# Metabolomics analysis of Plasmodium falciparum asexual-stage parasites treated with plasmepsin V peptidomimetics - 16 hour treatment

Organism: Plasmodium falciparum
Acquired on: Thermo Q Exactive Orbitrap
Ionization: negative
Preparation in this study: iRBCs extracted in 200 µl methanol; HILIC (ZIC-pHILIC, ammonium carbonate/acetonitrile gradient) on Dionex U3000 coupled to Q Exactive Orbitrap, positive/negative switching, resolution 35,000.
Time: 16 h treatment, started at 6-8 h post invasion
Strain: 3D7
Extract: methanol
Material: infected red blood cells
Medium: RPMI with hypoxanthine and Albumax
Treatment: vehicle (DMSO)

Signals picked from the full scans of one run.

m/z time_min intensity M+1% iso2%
87.729 3.59 1.4e5 - -
225.172 3.59 7.7e4 - -
821.536 3.60 2.9e5 - -
165.019 3.60 2.7e5 - -
346.222 3.60 2.6e5 - -
804.482 3.60 2.5e5 - -
909.550 3.60 2.4e5 - -
915.484 3.60 1.1e5 - -
755.492 3.60 9.3e4 - -
85.951 3.60 7.6e4 - -
391.753 3.62 3.6e5 32 -
907.533 3.62 3.2e5 - -
823.549 3.62 3.2e5 - -
872.505 3.62 3.0e5 - -
719.470 3.62 2.4e5 - -
359.229 3.62 2.2e5 - -
881.514 3.62 2.2e5 - -
92.725 3.62 1.4e5 - -
781.487 3.62 1.1e5 - -
92.840 3.64 3.4e5 - -
93.063 3.64 2.7e5 - -
93.176 3.64 2.6e5 - -
294.180 3.64 2.4e5 - -
347.229 3.64 2.2e5 - -
964.492 3.64 2.1e5 - -
87.730 3.64 2.0e5 - -
92.615 3.64 1.7e5 - -
98.397 3.64 1.6e5 - -
89.835 3.64 1.3e5 - -
1017.705 3.64 1.2e5 - -
93.287 3.64 1.1e5 - -
390.746 3.65 3.7e5 35 -
912.572 3.65 3.7e5 60 -
89.837 3.65 3.3e5 - -
914.480 3.65 3.2e5 - -
90.170 3.65 3.2e5 - -
90.285 3.65 3.1e5 - -
417.211 3.65 2.9e5 - -
92.504 3.65 2.7e5 - -
1003.691 3.65 2.6e5 - -
622.488 3.65 2.6e5 - -
473.281 3.65 2.1e5 - -
756.488 3.65 1.4e5 - -
87.506 3.65 1.1e5 - -
90.397 3.65 9.7e4 - -
780.484 3.67 3.7e5 - -
87.394 3.67 3.2e5 - -
387.185 3.67 3.2e5 - -
415.753 3.67 2.7e5 - -
882.521 3.67 1.3e5 - -
367.230 3.67 1.1e5 - -
1023.465 3.67 9.9e4 - -
98.509 3.67 9.2e4 - -
401.200 3.68 3.2e5 - -
908.536 3.68 2.8e5 - -
726.516 3.68 2.7e5 - -
939.482 3.68 2.5e5 - -
647.467 3.68 1.1e5 - -
353.343 3.68 1.0e5 - -
894.503 3.70 3.3e5 - -
850.527 3.70 2.7e5 - -
239.059 3.70 2.5e5 - -
892.496 3.70 2.4e5 - -
989.676 3.70 2.4e5 50 -
327.233 3.70 2.1e5 - -
421.227 3.70 1.1e5 - -
277.145 3.70 1.0e5 - -
92.067 3.71 8.1e4 - -
295.264 3.73 2.8e5 - -
874.514 3.73 2.6e5 - -
826.523 3.73 1.3e5 - -
339.221 3.74 1.4e5 - -
313.918 3.74 8.8e4 - -
663.522 3.76 2.7e5 - -
675.491 3.76 2.1e5 - -
228.920 3.76 1.3e5 - -
297.280 3.77 3.6e5 - -
165.041 3.77 2.7e5 - -
309.280 3.77 2.3e5 - -
309.154 3.77 2.1e5 - -
564.537 3.77 9.6e4 - -
285.222 3.79 3.0e5 - -
560.336 3.79 2.8e5 - -
779.581 3.79 2.4e5 - -
91.175 3.79 1.1e5 - -
112.985 3.79 9.4e4 - -
144.981 3.79 8.3e4 - -
618.585 3.80 3.5e5 37 -
294.886 3.80 1.3e5 - -
122.972 3.80 1.2e5 - -
665.536 3.80 1.1e5 - -
336.898 3.82 3.5e5 - -
637.506 3.82 2.6e5 - -
650.371 3.82 2.5e5 - -
712.295 3.82 2.3e5 - -
330.252 3.82 1.9e5 - -
578.347 3.82 9.8e4 - -
511.304 3.82 9.6e4 - -
283.212 3.83 2.9e5 - -
283.222 3.83 2.9e5 - -
